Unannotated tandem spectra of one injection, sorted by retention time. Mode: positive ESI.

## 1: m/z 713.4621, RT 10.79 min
149.0594; 19
163.1121; 23
181.0934; 7
184.0728; 100
190.1084; 8
195.1396; 7
217.1075; 11
259.1673; 22
323.1448; 61
323.1775; 9
324.1591; 10
361.1724; 10
379.2098; 55
380.2151; 9
415.1812; 8
471.2029; 25
472.2155; 7
489.1537; 15
489.2137; 36
490.2166; 26
527.2670; 20
545.2736; 24
546.2753; 10
583.3185; 12
584.3267; 12
601.3552; 9
602.3292; 8
695.4624; 15

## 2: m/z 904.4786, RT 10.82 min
146.9817; 37
149.0959; 9
165.1611; 13
183.9494; 10
184.0755; 67
202.1669; 11
216.0491; 11
242.9370; 9
260.0523; 9
274.1621; 9
283.0177; 15
305.9821; 100
338.0203; 10
379.1189; 11
414.8737; 9
417.2281; 10
478.3324; 20
489.2415; 10
504.3431; 13
526.3197; 15
629.5526; 10
649.5156; 14
833.6636; 13
877.9443; 11
900.4691; 16
901.4666; 10
902.4717; 11
904.4843; 38

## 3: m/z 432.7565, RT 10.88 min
86.0965; 61
123.1154; 18
124.9975; 26
136.9902; 20
140.9863; 18
141.0032; 17
163.0154; 66
164.0162; 17
167.0133; 19
169.9849; 18
174.9879; 19
181.0098; 25
184.0728; 100
184.9836; 17
203.0120; 24
207.0205; 18
223.0299; 22
227.9739; 18
231.0402; 17
239.0504; 26
246.0217; 23
259.0049; 18
295.1034; 17
313.2090; 22
346.1670; 18
377.6992; 17
383.7134; 23
419.2578; 21

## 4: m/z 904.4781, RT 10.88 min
81.0716; 12
104.1053; 11
146.9794; 16
163.0158; 13
181.0314; 11
184.0730; 64
203.1831; 10
260.9814; 9
262.0563; 12
283.0146; 24
305.9792; 100
311.9978; 11
323.0044; 10
325.0014; 17
341.3088; 14
450.0388; 14
462.3780; 13
515.2418; 11
625.4859; 10
679.6105; 10
728.4413; 10
749.5272; 11
804.5906; 11
889.0203; 10
901.4892; 10
901.5335; 10
902.4287; 14
904.4705; 28

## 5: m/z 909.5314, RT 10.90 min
104.1097; 31
150.0930; 17
163.0133; 19
184.0747; 91
203.0556; 32
218.8738; 19
227.9500; 17
265.9906; 24
266.9966; 16
281.9847; 28
283.0197; 60
283.9913; 31
285.0194; 17
305.9777; 100
306.9835; 34
351.0103; 16
368.2419; 18
421.1903; 16
487.1511; 18
565.0013; 24
572.9899; 18
621.4703; 21
625.5247; 19
747.9631; 21
905.4650; 49
906.4875; 41
907.5225; 24
909.5317; 63

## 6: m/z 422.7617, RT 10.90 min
86.0974; 78
97.1032; 39
140.9972; 28
156.9759; 46
163.0206; 46
168.9916; 29
181.0215; 48
181.0610; 31
184.0720; 100
184.9865; 44
185.0752; 43
188.9743; 28
189.0073; 41
197.0268; 28
204.0288; 34
213.0174; 31
216.9372; 28
241.0601; 28
259.9990; 27
267.0742; 45
334.1594; 35
337.1452; 29
337.1779; 32
339.1586; 37
362.1681; 38
387.2213; 28
410.2821; 46
422.7636; 42

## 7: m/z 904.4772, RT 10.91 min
96.0938; 11
117.0684; 12
137.0758; 14
178.0249; 16
184.0717; 100
185.0769; 12
233.1279; 17
283.0238; 21
283.1086; 11
305.9824; 70
307.9786; 13
324.9761; 12
325.0052; 14
478.3399; 13
560.2822; 14
597.4636; 11
603.5464; 15
610.3071; 13
627.5303; 15
635.5347; 13
668.3853; 11
732.5646; 14
771.4976; 14
836.6703; 13
884.5040; 12
900.4876; 13
900.6826; 12
904.4819; 53

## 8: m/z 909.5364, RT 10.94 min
104.1051; 14
125.0012; 19
163.0178; 16
184.0717; 48
202.0011; 16
215.9337; 15
230.9112; 19
242.0116; 13
283.0148; 18
283.9741; 13
295.9819; 15
300.9795; 14
304.0074; 19
305.9796; 100
306.0759; 13
325.2326; 14
453.2774; 18
526.3387; 13
623.3331; 13
627.5284; 40
649.5207; 15
800.5441; 15
864.3912; 20
905.4924; 30
906.4941; 29
907.4972; 13
907.5523; 28
909.5359; 47

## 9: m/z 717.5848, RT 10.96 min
124.9984; 8
184.0739; 100
185.0787; 4
334.1723; 4
717.5781; 25

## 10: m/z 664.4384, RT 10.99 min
125.0925; 4
153.0523; 3
153.0792; 5
170.9953; 4
181.0800; 5
184.0750; 4
189.0095; 3
205.1617; 5
209.0183; 6
221.0652; 4
225.1733; 5
276.1278; 5
279.0936; 6
333.9221; 4
337.1913; 6
367.8926; 3
393.3376; 5
422.1903; 7
469.3587; 7
470.0931; 5
529.3799; 3
541.4606; 6
575.3386; 5
591.2757; 4
661.3967; 5
661.9498; 4
662.4627; 7
664.4353; 100

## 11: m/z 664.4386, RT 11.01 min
133.0897; 13
167.0545; 7
184.0700; 13
193.1581; 12
210.1163; 12
320.1761; 11
327.0840; 9
338.1578; 7
340.1370; 14
349.8271; 9
405.3387; 7
433.2495; 9
439.1965; 13
479.3543; 8
526.3581; 13
527.4016; 12
529.7157; 8
576.5078; 8
579.4329; 11
581.5607; 10
614.3452; 15
615.3356; 6
623.3654; 13
645.2944; 7
653.4459; 11
661.4033; 9
662.4602; 14
664.4348; 100

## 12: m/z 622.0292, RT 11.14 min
184.0728; 5
212.9121; 4
227.9296; 3
243.9437; 4
247.9341; 6
266.9842; 4
267.9377; 6
269.9353; 3
272.9120; 3
289.9399; 6
291.9389; 3
309.9515; 3
311.9467; 3
317.9469; 4
413.9803; 6
435.2242; 3
455.9948; 4
473.2249; 4
477.9947; 10
540.0081; 9
558.0259; 3
575.5295; 4
581.3705; 3
591.3295; 3
618.4838; 11
619.4313; 6
619.4713; 3
622.0302; 100

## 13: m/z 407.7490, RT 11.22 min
86.0956; 18
125.0007; 9
131.0017; 8
163.0151; 18
170.9982; 11
174.9868; 10
181.0224; 11
183.0326; 7
184.0744; 56
189.0076; 8
191.0032; 10
197.0699; 9
203.0186; 13
207.0703; 8
225.0446; 15
262.2526; 11
264.2695; 7
331.1758; 7
334.1710; 17
335.1651; 9
337.1688; 100
338.1668; 13
339.1604; 24
340.1629; 15
352.1777; 14
369.1947; 8
385.2349; 8
407.7479; 10

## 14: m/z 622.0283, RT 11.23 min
152.9781; 5
181.0110; 5
181.0911; 5
182.9694; 5
188.9868; 4
191.9537; 4
227.9095; 4
239.9534; 5
246.9069; 5
267.9429; 7
281.9633; 4
288.9357; 4
329.9542; 4
371.9715; 4
373.8894; 4
396.9457; 4
413.9685; 5
418.1682; 5
477.0020; 4
477.9976; 9
478.9774; 4
540.0051; 13
558.0340; 4
560.3068; 5
618.4775; 9
619.5085; 10
620.4363; 4
622.0290; 100

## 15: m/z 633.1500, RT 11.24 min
115.0792; 6
147.0642; 8
179.0782; 7
199.0650; 6
206.9941; 5
207.0303; 6
223.0692; 5
225.0702; 5
241.1350; 5
281.0573; 10
285.9919; 5
293.0848; 5
299.0586; 5
301.2202; 7
355.0696; 5
356.0678; 8
357.0490; 5
371.0967; 6
372.1083; 7
373.1016; 9
391.2619; 5
430.0921; 5
447.1200; 9
542.4954; 8
563.9637; 5
568.6550; 5
572.4035; 6
633.1504; 100

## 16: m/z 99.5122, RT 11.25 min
78.9987; 18
87.1214; 7
88.0042; 62
97.0098; 100
98.0061; 27

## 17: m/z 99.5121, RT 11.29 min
78.9972; 19
79.9960; 31
88.0027; 100
97.0084; 89
98.0059; 44

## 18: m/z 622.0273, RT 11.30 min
143.9520; 3
165.9478; 5
191.9566; 5
225.9311; 4
228.9066; 5
245.9347; 8
248.9174; 4
250.9144; 4
267.9418; 4
268.9271; 5
269.9944; 4
272.9248; 6
274.0596; 4
274.1011; 4
274.9297; 5
290.9235; 4
340.1714; 4
351.9582; 4
360.9482; 4
393.9614; 10
413.9706; 7
506.3723; 5
512.0154; 4
540.0027; 9
618.5322; 4
619.4911; 12
619.8115; 4
622.0316; 100

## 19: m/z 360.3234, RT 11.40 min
148.0808; 6
176.9940; 12
184.0733; 11
185.1256; 6
360.3263; 100

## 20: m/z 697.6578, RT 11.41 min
184.0735; 100
360.3255; 15

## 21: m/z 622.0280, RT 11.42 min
155.0338; 3
182.9682; 4
184.0737; 3
208.9693; 3
210.9210; 3
226.9105; 3
227.9270; 3
255.0114; 3
269.9948; 3
280.1558; 3
288.9901; 3
289.9414; 4
290.9257; 6
298.1671; 6
324.0629; 3
331.9687; 4
336.9615; 3
356.9919; 4
391.3558; 3
475.9775; 5
511.8047; 3
540.0062; 16
559.0367; 3
618.4551; 4
619.4865; 8
620.3702; 3
620.4925; 4
622.0274; 100

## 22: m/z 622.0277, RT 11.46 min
183.9655; 5
189.0793; 4
200.0727; 3
225.9449; 3
227.9205; 6
229.9246; 6
243.9429; 5
246.9194; 4
263.1280; 5
278.0395; 4
283.1424; 4
317.1867; 4
331.9432; 4
332.9986; 4
334.9406; 4
369.9721; 4
413.9780; 11
415.9704; 7
476.0000; 4
478.0099; 4
478.9789; 4
540.0057; 14
558.0347; 8
602.5530; 4
618.4777; 3
618.5959; 4
619.4883; 8
622.0289; 100

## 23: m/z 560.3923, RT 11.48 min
81.0664; 3
95.0473; 4
121.0988; 4
163.1417; 5
184.0736; 5
190.1221; 3
192.1061; 3
208.1404; 4
216.0990; 7
236.1250; 15
254.1454; 4
262.2554; 4
272.9534; 4
387.3959; 3
393.1458; 4
422.2935; 4
423.5009; 3
429.3399; 4
448.2709; 8
449.2637; 3
479.3409; 3
500.3689; 7
501.4312; 4
543.4860; 3
556.9730; 5
557.4601; 4
558.3960; 9
560.3926; 100

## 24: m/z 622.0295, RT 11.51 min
206.9765; 5
227.9281; 8
228.9053; 4
229.9497; 4
230.1423; 4
241.9498; 4
245.9368; 7
250.9144; 4
267.9384; 9
274.9419; 4
287.9460; 6
290.9173; 3
294.9285; 4
318.1909; 3
331.9437; 5
371.9513; 4
393.9768; 10
450.0007; 4
474.6860; 3
475.9894; 5
540.0092; 8
541.0309; 4
591.9959; 6
600.4766; 3
618.4899; 4
619.4899; 21
620.4910; 9
622.0288; 100

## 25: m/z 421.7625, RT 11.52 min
86.0947; 50
98.9820; 13
119.0915; 13
124.9978; 23
128.9489; 11
156.9771; 18
163.0146; 30
166.0638; 14
169.1208; 12
174.9992; 16
180.1423; 12
181.0506; 12
184.0733; 12
185.0285; 12
187.0045; 26
189.0050; 28
191.0076; 12
199.0211; 18
207.0149; 11
225.0419; 13
226.0480; 19
242.0452; 12
254.9539; 13
337.1713; 100
338.1722; 16
339.1705; 38
373.0727; 15
421.7663; 27

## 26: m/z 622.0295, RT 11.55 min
118.0094; 5
164.9594; 5
206.1179; 5
209.9406; 5
227.9283; 15
228.9109; 7
229.9235; 7
232.9218; 7
245.9407; 10
246.9185; 8
248.9201; 8
248.9746; 5
287.9496; 6
290.9305; 8
339.2542; 19
362.2025; 5
366.2048; 5
378.9445; 5
415.9731; 5
447.2773; 5
457.9674; 5
477.9984; 10
522.8915; 5
540.0024; 14
619.4034; 6
619.4933; 22
620.5043; 10
622.0301; 100

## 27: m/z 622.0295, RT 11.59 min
93.0692; 6
137.1375; 4
184.0724; 8
192.0313; 5
194.0894; 4
229.9225; 5
245.9211; 4
246.9184; 5
267.9442; 11
276.8953; 4
289.9555; 5
308.2325; 6
311.0042; 6
314.9828; 5
331.9459; 4
333.9429; 5
339.2508; 17
352.9395; 4
409.2594; 5
413.9743; 5
434.8588; 6
477.9890; 9
540.0103; 14
558.0180; 6
619.4921; 61
620.4324; 5
620.4981; 24
622.0274; 100

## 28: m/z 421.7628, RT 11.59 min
86.0968; 59
102.0907; 21
163.0139; 33
167.0381; 42
171.0007; 21
174.9915; 38
176.9863; 17
178.9930; 17
179.0102; 17
181.0186; 27
184.0746; 100
184.9958; 17
185.0083; 22
189.0066; 40
199.0248; 21
203.0042; 26
227.0335; 22
233.0910; 19
235.0844; 19
258.0007; 25
330.2227; 28
334.1623; 27
335.1514; 21
337.1695; 88
338.1664; 54
339.1645; 61
341.1594; 18
421.7675; 35

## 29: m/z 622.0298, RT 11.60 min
99.0854; 4
149.9493; 3
179.1025; 3
184.0747; 6
245.9057; 3
246.9187; 5
267.9454; 6
268.9098; 3
269.9366; 8
274.9375; 3
287.9467; 5
316.9525; 3
329.9566; 3
331.9586; 4
332.9341; 7
339.2510; 24
354.9581; 3
395.9887; 4
425.2612; 3
475.9994; 5
477.9830; 5
479.9766; 3
540.0052; 16
558.0154; 6
581.0981; 3
619.4941; 48
620.4901; 23
622.0264; 100

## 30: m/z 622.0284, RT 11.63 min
134.0001; 5
216.0902; 5
227.9889; 6
229.9249; 9
238.9747; 6
243.0592; 5
245.9395; 10
250.9089; 5
270.9261; 6
274.9339; 8
311.2848; 5
335.1965; 5
339.2500; 29
351.9596; 9
393.9709; 5
393.9973; 5
414.9611; 6
416.9586; 5
457.0559; 5
477.9852; 6
481.3576; 6
540.0043; 11
540.9920; 6
601.5347; 8
618.4846; 7
619.4860; 37
620.4897; 17
622.0270; 100

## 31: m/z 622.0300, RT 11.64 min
137.0939; 4
184.0747; 6
208.1009; 4
220.1068; 5
223.9350; 4
225.9262; 6
227.9260; 10
230.0215; 5
231.9074; 5
243.9332; 5
245.9313; 5
246.9230; 9
249.9258; 4
250.9089; 9
267.9439; 6
289.9443; 6
331.9560; 7
339.1635; 5
339.2541; 19
353.0199; 5
373.9627; 5
393.9751; 8
411.9908; 5
455.9861; 6
540.0065; 10
619.4885; 47
620.4952; 25
622.0273; 100

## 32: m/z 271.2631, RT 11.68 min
82.0742; 6
89.0610; 7
107.0845; 5
117.0955; 7
125.0988; 9
190.0984; 6
198.9907; 5
227.1302; 5
229.0988; 3
252.2111; 8
256.2784; 6
269.2142; 4
271.2642; 100

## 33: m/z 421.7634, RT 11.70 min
86.0950; 15
125.0012; 62
133.0920; 14
142.9989; 13
148.0106; 15
152.9860; 17
153.0213; 20
163.0125; 33
166.9991; 30
171.9653; 14
174.9859; 14
181.0250; 29
184.0322; 13
184.0757; 52
189.0070; 17
203.0225; 16
225.0401; 20
227.0358; 17
229.0333; 18
241.0559; 20
257.9976; 15
311.3053; 15
337.0907; 14
337.1728; 100
338.1817; 18
339.1691; 34
340.1635; 30
365.2125; 13

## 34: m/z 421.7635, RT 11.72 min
86.0973; 26
93.0670; 10
131.0010; 12
148.9870; 15
153.0187; 14
158.9927; 14
163.0133; 16
173.9965; 10
181.0287; 12
183.0309; 12
184.0742; 45
189.0067; 19
190.9996; 12
201.0076; 10
213.0423; 30
235.0993; 12
239.0317; 10
239.0544; 14
241.0539; 14
274.9907; 12
334.1724; 13
337.1696; 100
338.1774; 15
339.1690; 21
341.1563; 14
366.7017; 10
419.3355; 12
421.7647; 11

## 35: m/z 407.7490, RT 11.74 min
104.1055; 7
109.0994; 10
124.9991; 19
166.0630; 10
171.0088; 13
174.9930; 13
184.0729; 100
185.0091; 11
196.9865; 8
203.0212; 12
213.0480; 7
225.0379; 8
227.0194; 13
239.0526; 9
242.0128; 7
258.1088; 10
261.1649; 7
262.2574; 9
264.2675; 7
265.2706; 8
278.2097; 8
280.1238; 7
335.1489; 8
337.1642; 48
338.1674; 12
339.1634; 18
340.1608; 9
407.7546; 16

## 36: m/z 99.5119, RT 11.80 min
76.9308; 40
78.9991; 78
81.0551; 20
88.0026; 40
89.0056; 20
97.0098; 100
97.0281; 23
98.0072; 31

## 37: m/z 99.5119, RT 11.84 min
78.9993; 67
84.9933; 22
88.0042; 100
89.0042; 22
97.0110; 79
98.0017; 22

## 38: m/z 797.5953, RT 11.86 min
125.0006; 6
184.0731; 100
185.0771; 7
794.6028; 12
795.6108; 6
797.6004; 5

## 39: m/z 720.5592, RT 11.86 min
184.0736; 100
185.0786; 5
718.5775; 14
720.5615; 21

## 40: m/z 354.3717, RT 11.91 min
87.9764; 1
102.0896; 2
113.1342; 1
123.0420; 1
167.0072; 2
184.0733; 3
185.1440; 1
186.0941; 2
194.1995; 2
196.0605; 1
221.9050; 2
230.1438; 1
234.1112; 1
236.2298; 3
264.2691; 4
284.2959; 20
285.2998; 4
296.9524; 1
305.7962; 1
313.3062; 2
336.2984; 2
337.1820; 3
341.9565; 4
352.1273; 1
352.2228; 4
354.3745; 100

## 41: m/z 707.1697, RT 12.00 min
184.0729; 34
207.0382; 3
209.0346; 3
223.0643; 9
225.0464; 7
226.0417; 4
227.0405; 9
266.9919; 5
267.0134; 6
281.0627; 4
285.0118; 5
286.0038; 3
299.0779; 4
300.0596; 3
301.0538; 6
356.0679; 5
357.0645; 9
360.0291; 4
371.0989; 7
372.1036; 5
373.0945; 7
429.0894; 4
431.0941; 3
445.1155; 5
447.1187; 4
703.5678; 7
704.5709; 10
707.1724; 100

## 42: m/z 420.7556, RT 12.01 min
85.1009; 12
86.0975; 28
124.9990; 12
140.9812; 12
142.9957; 19
163.0140; 17
167.0375; 19
170.9990; 14
174.9893; 12
181.0271; 12
184.0739; 100
185.0131; 13
189.0072; 14
193.0215; 12
193.0560; 12
203.0237; 13
209.0531; 11
211.0295; 19
213.0458; 15
231.0303; 20
265.0716; 15
335.1497; 12
337.1622; 16
338.1751; 20
339.1622; 14
363.1806; 81
364.1888; 17
365.1790; 12

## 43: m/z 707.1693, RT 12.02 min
184.0722; 34
207.0330; 9
208.0391; 5
223.0679; 14
224.0635; 6
225.0423; 9
226.0605; 5
265.0186; 5
266.9998; 7
267.9975; 5
281.0476; 8
282.0497; 8
285.0067; 9
299.0621; 7
300.0669; 6
355.0735; 11
356.0665; 8
357.0741; 5
362.0266; 5
371.0919; 7
372.1041; 8
373.1003; 14
375.0927; 4
430.0949; 6
445.1095; 5
446.1208; 7
703.5787; 8
707.1718; 100

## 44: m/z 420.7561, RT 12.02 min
86.0958; 71
102.0936; 15
125.0003; 32
142.9856; 23
153.0207; 14
154.9637; 18
163.0118; 32
165.0217; 16
168.9962; 20
174.9872; 34
184.0743; 100
184.9890; 16
186.9891; 15
189.0059; 23
191.0015; 23
201.0051; 25
207.0459; 19
213.0395; 20
225.0344; 26
229.0392; 28
267.0944; 25
337.1689; 60
338.1781; 18
339.1714; 21
363.1829; 87
364.1726; 18
365.1798; 30
419.2404; 21

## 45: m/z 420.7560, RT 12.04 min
86.0963; 100
109.0990; 19
115.0575; 23
124.9982; 46
149.0215; 48
155.0070; 22
163.0151; 34
174.9924; 29
179.0095; 21
181.0301; 22
184.0716; 60
185.0089; 32
186.9836; 19
189.0057; 35
191.0042; 25
199.0081; 31
213.0433; 51
213.9122; 19
243.0545; 23
267.0906; 34
337.1657; 46
338.1710; 21
339.1637; 29
363.1870; 27
364.1853; 37
367.1745; 25
372.7031; 19
420.7531; 25

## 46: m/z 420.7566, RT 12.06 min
86.0957; 64
124.9997; 28
140.9913; 18
156.9867; 22
163.0124; 18
174.9900; 56
181.0258; 17
183.0346; 21
184.0714; 27
189.0032; 31
191.0417; 13
203.0207; 14
207.0637; 16
209.0096; 14
209.0751; 26
213.0344; 13
227.0432; 16
239.0618; 15
249.1000; 16
256.0234; 14
265.0722; 16
335.1678; 15
337.1669; 55
339.1691; 31
358.6568; 14
363.1870; 100
364.1848; 16
365.1840; 55

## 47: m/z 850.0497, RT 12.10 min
125.0014; 10
184.0739; 100
808.0036; 24
809.0108; 8
846.6396; 6
847.6410; 6
850.0444; 6

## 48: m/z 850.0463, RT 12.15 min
124.9977; 5
184.0726; 100
185.0770; 10
807.9990; 17
850.0465; 4

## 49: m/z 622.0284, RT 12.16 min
125.0754; 3
165.0773; 3
170.9674; 4
205.1113; 3
212.9111; 8
229.9227; 8
247.0011; 3
247.9099; 3
277.2829; 3
292.9256; 3
311.9572; 6
316.9458; 5
336.9480; 3
338.3054; 4
368.7144; 3
375.1537; 4
412.2751; 3
413.9759; 5
489.0403; 3
540.0007; 15
541.0040; 4
558.0078; 5
606.5316; 3
618.3413; 3
619.3384; 3
619.4646; 5
619.5577; 3
622.0305; 100

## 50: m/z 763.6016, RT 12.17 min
124.9996; 7
184.0730; 100
185.0766; 10
759.5779; 4
760.5825; 22
761.5862; 8

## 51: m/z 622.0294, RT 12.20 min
162.0642; 4
183.9809; 3
186.9609; 4
225.9279; 6
225.9571; 3
227.9248; 3
229.9163; 3
247.9300; 6
250.9120; 4
267.9421; 3
271.9337; 3
287.9498; 4
289.9428; 6
309.9627; 3
329.9565; 3
369.9694; 3
393.9640; 6
445.1225; 3
478.0123; 3
538.4530; 3
540.0037; 6
558.0241; 10
618.5419; 4
618.8678; 3
619.4963; 4
620.3082; 4
620.4836; 6
622.0313; 100

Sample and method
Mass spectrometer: maXis 4G
Run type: blank
Data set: Nobel twin study blood plasma
